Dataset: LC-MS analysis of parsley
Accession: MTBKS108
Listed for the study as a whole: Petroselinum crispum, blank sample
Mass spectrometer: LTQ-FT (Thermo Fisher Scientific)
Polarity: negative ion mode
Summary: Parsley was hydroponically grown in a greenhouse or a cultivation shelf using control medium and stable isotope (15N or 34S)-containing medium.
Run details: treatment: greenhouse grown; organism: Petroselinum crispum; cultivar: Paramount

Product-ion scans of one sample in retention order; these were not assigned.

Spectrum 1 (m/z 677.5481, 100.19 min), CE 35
strong (>30%): 659.6175 631.2679 615.6429 613.2283 633.7819
medium (5-30%): 555.3865 641.6155 619.5790 632.7041 617.1915 593.0761 537.3122 573.3954 421.0888

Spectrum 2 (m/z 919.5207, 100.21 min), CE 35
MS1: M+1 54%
strong (>30%): 773.4497
medium (5-30%): 505.4646 487.4249 431.3566 413.3243
weak (<5%): 755.4887

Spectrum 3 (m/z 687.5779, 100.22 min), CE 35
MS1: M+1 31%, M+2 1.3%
strong (>30%): 641.6516
weak (<5%): 642.8403 669.5798

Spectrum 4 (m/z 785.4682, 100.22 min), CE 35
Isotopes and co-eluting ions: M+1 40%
strong (>30%): 708.2546 741.5201 456.3444
medium (5-30%): 768.6212 740.3005 455.4026 742.7621 767.2654 417.8224 533.3857 722.4567 725.8809 618.7068 766.0948

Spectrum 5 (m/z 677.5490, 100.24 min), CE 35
strong (>30%): 659.7565 631.2558 613.2065 615.7280 633.7011
medium (5-30%): 555.2164 658.9703 617.4911 633.0886 573.0433 641.6064 593.2007 489.4847 619.5209

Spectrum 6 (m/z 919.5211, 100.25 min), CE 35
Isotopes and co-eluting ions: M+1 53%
strong (>30%): 773.4638
medium (5-30%): 505.3483 487.2129 431.3096 755.3841 413.2671

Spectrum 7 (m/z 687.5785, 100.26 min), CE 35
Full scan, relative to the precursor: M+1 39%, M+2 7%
strong (>30%): 641.6211
medium (5-30%): 643.1660 669.4115

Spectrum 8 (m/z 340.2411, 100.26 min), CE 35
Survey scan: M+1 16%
strong (>30%): 149.1088
medium (5-30%): 256.2151 271.0928 188.1152 321.2841 279.3305 183.0704 325.0410 322.2586 189.1577 203.0059
weak (<5%): 323.2258 174.0994 296.2543

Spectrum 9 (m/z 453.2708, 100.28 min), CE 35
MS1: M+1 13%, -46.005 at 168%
strong (>30%): 407.2612 435.4797
medium (5-30%): 391.4000 434.8757 409.4968 393.3759
weak (<5%): 408.3835 395.4586

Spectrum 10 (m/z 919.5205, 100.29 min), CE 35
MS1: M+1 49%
strong (>30%): 774.5075
medium (5-30%): 773.4691 506.4020 505.4163 431.3495 414.3809 487.4133 756.5234
weak (<5%): 432.3013 488.3339 413.4222

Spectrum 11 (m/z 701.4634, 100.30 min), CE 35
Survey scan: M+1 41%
strong (>30%): 683.5245 684.7039 685.5948 447.3220 555.5024 686.5991 448.4288
medium (5-30%): 446.1926 657.3130 680.8870 445.3591 654.9180
weak (<5%): 698.7520 431.3475

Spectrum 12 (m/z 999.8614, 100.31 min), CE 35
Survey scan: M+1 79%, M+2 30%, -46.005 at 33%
strong (>30%): 982.7225 981.7742 981.1018
medium (5-30%): 657.3615 955.8650 718.3153 668.5135 979.9530 583.4441 543.3832 965.6620 919.3871 955.1243 902.7418

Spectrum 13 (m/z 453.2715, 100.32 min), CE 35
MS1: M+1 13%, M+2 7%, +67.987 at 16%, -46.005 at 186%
strong (>30%): 407.2747 435.4016
medium (5-30%): 409.4410 395.4408
weak (<5%): 408.6902 393.4671

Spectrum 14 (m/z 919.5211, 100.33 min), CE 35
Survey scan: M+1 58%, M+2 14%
strong (>30%): 774.5146
medium (5-30%): 773.3892 505.3493 506.3573 431.2986 432.3735 488.4172
weak (<5%): 414.3665 413.2379 487.3557 756.4847

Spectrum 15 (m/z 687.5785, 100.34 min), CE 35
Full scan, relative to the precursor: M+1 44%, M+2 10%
strong (>30%): 642.7089
medium (5-30%): 641.9068 670.7314 644.3507 669.5744
weak (<5%): 580.7890 671.4432 620.0089 585.7233

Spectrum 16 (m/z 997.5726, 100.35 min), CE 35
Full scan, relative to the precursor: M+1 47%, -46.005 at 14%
strong (>30%): 980.0575 975.2971 932.9087 523.3223 827.7762
medium (5-30%): 879.3447 931.1517 655.4001 946.0377 969.9656 898.4132 664.3634 883.1909 980.6854

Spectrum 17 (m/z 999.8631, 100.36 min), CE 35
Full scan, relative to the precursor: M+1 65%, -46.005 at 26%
strong (>30%): 981.5305 982.4893
medium (5-30%): 438.0908 857.6593 895.7030 702.4470 747.6117
weak (<5%): 604.7188 912.8224 669.3976 784.4601 687.2351 953.8389

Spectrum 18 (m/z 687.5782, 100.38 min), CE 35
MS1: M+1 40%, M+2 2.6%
strong (>30%): 642.6030
weak (<5%): 670.5024 671.4064 644.2551 669.7822

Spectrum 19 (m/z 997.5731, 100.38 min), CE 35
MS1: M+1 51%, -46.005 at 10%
strong (>30%): 980.4226 935.6660 853.2269 957.1058 894.7068 914.2578 346.2309 977.0842 979.3077 919.3933 930.7455
medium (5-30%): 727.4470 784.5802 745.2499

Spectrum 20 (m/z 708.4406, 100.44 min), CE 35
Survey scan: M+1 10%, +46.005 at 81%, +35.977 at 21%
strong (>30%): 277.2195 689.6540 211.1309 447.2248 278.2772 429.2774 690.6617
medium (5-30%): 663.5798 448.1895 647.9117 430.1609 654.4295 514.0857 664.6935

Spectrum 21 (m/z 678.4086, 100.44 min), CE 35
strong (>30%): 659.5522 633.6890 615.6609 660.5885
medium (5-30%): 632.2773 616.7960 634.7111 631.5733 641.5332 619.7809 591.8406 598.7575 617.6863 642.5090

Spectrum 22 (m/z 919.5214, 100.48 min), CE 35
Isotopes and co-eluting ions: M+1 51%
strong (>30%): 775.5150 774.7361
medium (5-30%): 489.4330 506.4552 488.3587 505.4123 432.2928 773.3862 487.4766 903.7713
weak (<5%): 507.3122 414.3853 757.6194

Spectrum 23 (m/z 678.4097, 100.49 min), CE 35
strong (>30%): 659.5717 615.7109 660.6951 633.5516 616.7573
medium (5-30%): 634.4433 632.3568 641.3715 647.8261 631.4904 619.4678 589.5075 617.6891 588.3067

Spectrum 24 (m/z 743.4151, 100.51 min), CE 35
strong (>30%): 507.3787 412.2411
medium (5-30%): 707.2299 413.3121 279.2173 277.3445 724.5064
weak (<5%): 255.2872

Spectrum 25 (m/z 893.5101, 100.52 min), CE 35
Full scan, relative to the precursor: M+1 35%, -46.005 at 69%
strong (>30%): 874.7844 875.6531 849.6813 848.8477 839.6216 639.3429 833.7121 621.3970 563.4409 757.8528
medium (5-30%): 647.7160 853.0923 832.8499 579.8134

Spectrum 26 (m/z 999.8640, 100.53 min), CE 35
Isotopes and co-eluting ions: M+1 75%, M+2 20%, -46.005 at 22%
strong (>30%): 983.5323 982.4115 814.4052 940.3655 576.4714
medium (5-30%): 883.7979 513.4412 547.4756 618.6107 985.6782 479.2029

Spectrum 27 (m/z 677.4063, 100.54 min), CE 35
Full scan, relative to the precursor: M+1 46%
strong (>30%): 659.6813 631.3236 613.2317 633.6722 615.8434
medium (5-30%): 632.6691 617.6175 658.3816 555.1557 575.6145 641.5989 573.3653 619.6533 603.5352

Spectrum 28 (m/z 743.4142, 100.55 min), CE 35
strong (>30%): 507.2332 412.2836
medium (5-30%): 707.2910 413.2712 279.2985 724.6848 255.3115
weak (<5%): 725.6987

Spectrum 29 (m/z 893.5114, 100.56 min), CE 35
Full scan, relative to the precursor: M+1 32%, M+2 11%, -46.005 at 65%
strong (>30%): 874.7192 833.3141 834.1476 875.5447 877.8096 749.2862
medium (5-30%): 634.7684 865.0563 850.1326 581.4168 847.9592 747.5200 589.9150 690.7679

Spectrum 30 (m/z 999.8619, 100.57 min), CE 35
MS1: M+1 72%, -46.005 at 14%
strong (>30%): 982.4700
medium (5-30%): 783.3501 607.4138 955.5417 314.1049 884.5702 484.5186 983.3342 962.8448 781.1359 983.9434
weak (<5%): 935.9355 438.8560 938.6807

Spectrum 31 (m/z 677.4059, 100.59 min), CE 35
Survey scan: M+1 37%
strong (>30%): 659.7569 615.6841 633.6254 631.2651
medium (5-30%): 659.0566 613.0439 641.4923 617.4750 593.1071 555.3926 619.6199 603.5458 632.5026 563.5784

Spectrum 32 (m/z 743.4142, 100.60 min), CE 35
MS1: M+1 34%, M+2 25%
strong (>30%): 507.3323
medium (5-30%): 508.2786 413.3168 412.3026 279.3026 277.2397 708.2134 707.2051 414.2607
weak (<5%): 725.5699

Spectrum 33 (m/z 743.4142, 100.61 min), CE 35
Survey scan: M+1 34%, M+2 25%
strong (>30%): 681.0341 508.2648 507.3614
medium (5-30%): 414.3344 707.0847 413.2869 708.2840 509.3860 279.3044 415.3597 412.2758 727.7263 709.3439 726.6071

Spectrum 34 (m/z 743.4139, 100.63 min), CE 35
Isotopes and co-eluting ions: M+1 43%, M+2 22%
strong (>30%): 507.3533
medium (5-30%): 413.2430 508.3964 412.2484 279.3102 708.2593 277.2225 707.1609 255.1925 414.2623
weak (<5%): 725.4809 483.3788

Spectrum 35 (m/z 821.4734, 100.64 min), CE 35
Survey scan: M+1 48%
strong (>30%): 775.2262
medium (5-30%): 802.6983 677.3295 803.7217 763.5667
weak (<5%): 778.9743 761.1414 445.3577

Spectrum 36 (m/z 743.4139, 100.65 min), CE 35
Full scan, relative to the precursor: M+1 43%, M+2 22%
strong (>30%): 681.0529 508.3093 507.3157
medium (5-30%): 414.3146 509.3169 413.3677 277.3390 707.2866 412.4821 701.8755 709.2592 708.3006 701.2067 727.5118

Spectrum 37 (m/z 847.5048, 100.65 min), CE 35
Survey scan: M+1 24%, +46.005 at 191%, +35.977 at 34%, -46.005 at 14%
strong (>30%): 635.3405 591.3030 397.2919 829.6340 379.2191 609.0042 802.9466
medium (5-30%): 801.5208 785.7654 759.5673 787.7021 803.7673 811.5372 701.5599

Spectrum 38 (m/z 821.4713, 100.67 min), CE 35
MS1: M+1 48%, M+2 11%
strong (>30%): 775.3212
medium (5-30%): 677.3173 802.8770 249.1876 803.8417
weak (<5%): 774.5684

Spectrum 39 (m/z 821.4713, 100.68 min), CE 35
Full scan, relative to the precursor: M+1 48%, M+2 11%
strong (>30%): 776.3317
medium (5-30%): 775.7039 803.7036 786.5464 804.6345 678.4559
weak (<5%): 445.3426 787.8849 446.2939 778.7491 777.6248

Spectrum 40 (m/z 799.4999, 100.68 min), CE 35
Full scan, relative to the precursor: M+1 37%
strong (>30%): 505.2565 487.2744 413.4012
medium (5-30%): 431.3678 725.4509 707.4841 311.3203 739.3243
weak (<5%): 639.4636 755.5710

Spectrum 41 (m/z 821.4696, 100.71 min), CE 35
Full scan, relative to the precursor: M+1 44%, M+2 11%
strong (>30%): 776.4077 775.7689
medium (5-30%): 803.4710 786.5471 804.6555 678.2914 526.1198 677.3150 761.8438
weak (<5%): 777.7028 445.2147 785.5455 778.6339

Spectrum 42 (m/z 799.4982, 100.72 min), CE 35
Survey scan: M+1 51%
strong (>30%): 505.4236 487.3266 413.3676 725.4453 431.3721
medium (5-30%): 707.4233
weak (<5%): 755.7261 267.3075 639.5085

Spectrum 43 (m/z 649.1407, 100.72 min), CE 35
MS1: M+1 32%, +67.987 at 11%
strong (>30%): 631.6786 630.6374 605.5886 587.5809 603.6387 604.8135 594.4179
medium (5-30%): 591.4040 589.1661 395.3154 589.8397 612.5294 586.4826 519.6202

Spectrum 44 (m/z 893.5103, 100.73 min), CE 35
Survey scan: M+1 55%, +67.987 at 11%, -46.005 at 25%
strong (>30%): 876.6243 875.9064 874.9653 834.8620 818.6519 831.0116 874.0455 821.1308
medium (5-30%): 815.1983 848.4953 465.2587 562.4277 481.3954 867.0659

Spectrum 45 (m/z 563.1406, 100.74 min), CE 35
strong (>30%): 269.0786
medium (5-30%): 431.1297 545.4841 519.5631 443.2059

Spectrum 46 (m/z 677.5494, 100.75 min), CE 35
strong (>30%): 659.5845 631.5721 613.3080 615.7682 633.3906
medium (5-30%): 555.2488 630.9650 641.3906 573.3174 617.2816 537.3892 595.3104 612.6696 591.5983

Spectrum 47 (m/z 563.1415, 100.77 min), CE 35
strong (>30%): 269.0585
medium (5-30%): 431.1434 519.6116
weak (<5%): 545.5338 311.0679 443.2137

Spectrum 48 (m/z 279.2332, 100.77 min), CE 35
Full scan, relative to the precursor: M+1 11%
strong (>30%): 261.2652
medium (5-30%): 235.2424 259.1125 236.9426
weak (<5%): 96.9109

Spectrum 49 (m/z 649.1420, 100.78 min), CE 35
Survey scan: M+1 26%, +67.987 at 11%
strong (>30%): 631.5610 605.4412 587.6275 603.7075
medium (5-30%): 630.4946 604.5515 594.5996 633.3719 602.7083 590.4684 591.7527 583.1004 535.3965 593.7622

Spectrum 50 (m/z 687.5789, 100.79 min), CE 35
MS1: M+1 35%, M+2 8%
strong (>30%): 641.6968
medium (5-30%): 669.4251 643.1917 671.7938 666.9442
weak (<5%): 627.5247 643.7932 599.2896 279.3097 626.2740 615.4083

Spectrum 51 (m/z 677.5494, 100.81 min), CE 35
strong (>30%): 659.5887 631.4511 613.3093 555.3816 633.7081 615.6780
medium (5-30%): 630.8361 537.3718 619.5596 617.6465 658.5538 593.0672 632.7082 616.8287

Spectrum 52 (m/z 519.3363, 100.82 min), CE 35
strong (>30%): 501.3913 503.3848 502.4061 475.3387
medium (5-30%): 265.1475 504.4276 476.4440
weak (<5%): 463.3872 266.2416

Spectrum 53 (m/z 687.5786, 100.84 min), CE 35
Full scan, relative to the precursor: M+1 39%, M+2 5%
strong (>30%): 641.6343
medium (5-30%): 669.3826 643.3912 607.5525 671.3803
weak (<5%): 650.8394 626.9535

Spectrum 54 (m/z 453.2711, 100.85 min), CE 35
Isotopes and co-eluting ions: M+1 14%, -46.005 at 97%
strong (>30%): 407.2884
medium (5-30%): 435.3786 391.3997

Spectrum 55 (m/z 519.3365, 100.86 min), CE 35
strong (>30%): 501.3557 503.3865 502.4293 475.3945
medium (5-30%): 504.3430 265.1251 476.3958 463.3997

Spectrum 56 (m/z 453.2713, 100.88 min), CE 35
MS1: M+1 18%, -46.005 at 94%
strong (>30%): 407.2769
medium (5-30%): 435.4740 434.8684 409.4582
weak (<5%): 408.4276 395.3733

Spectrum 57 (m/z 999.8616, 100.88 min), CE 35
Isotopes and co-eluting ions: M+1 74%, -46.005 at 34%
strong (>30%): 981.6005 982.6343
medium (5-30%): 944.0715 575.3106 763.4469 832.7892 809.6533 956.4380 627.3612
weak (<5%): 979.5024 669.2521 971.3345 941.6348 965.1816

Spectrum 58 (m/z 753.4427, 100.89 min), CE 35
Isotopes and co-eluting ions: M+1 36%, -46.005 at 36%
strong (>30%): 708.1364 701.6240 709.2298 737.5624 719.4150
medium (5-30%): 711.3187 736.5953 710.4874 467.4885 718.5306 700.6594 277.2708 696.2657 679.4506

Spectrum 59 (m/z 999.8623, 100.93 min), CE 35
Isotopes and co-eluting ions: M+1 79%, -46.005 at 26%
strong (>30%): 982.4456 981.5073
medium (5-30%): 669.6051 911.9285 547.3617 946.3925 729.2915 529.0506 743.4328
weak (<5%): 443.4320 598.3087

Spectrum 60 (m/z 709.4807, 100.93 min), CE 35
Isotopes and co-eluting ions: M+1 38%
strong (>30%): 279.2263
medium (5-30%): 280.3051 447.2738 691.6958
weak (<5%): 448.3772 692.5359
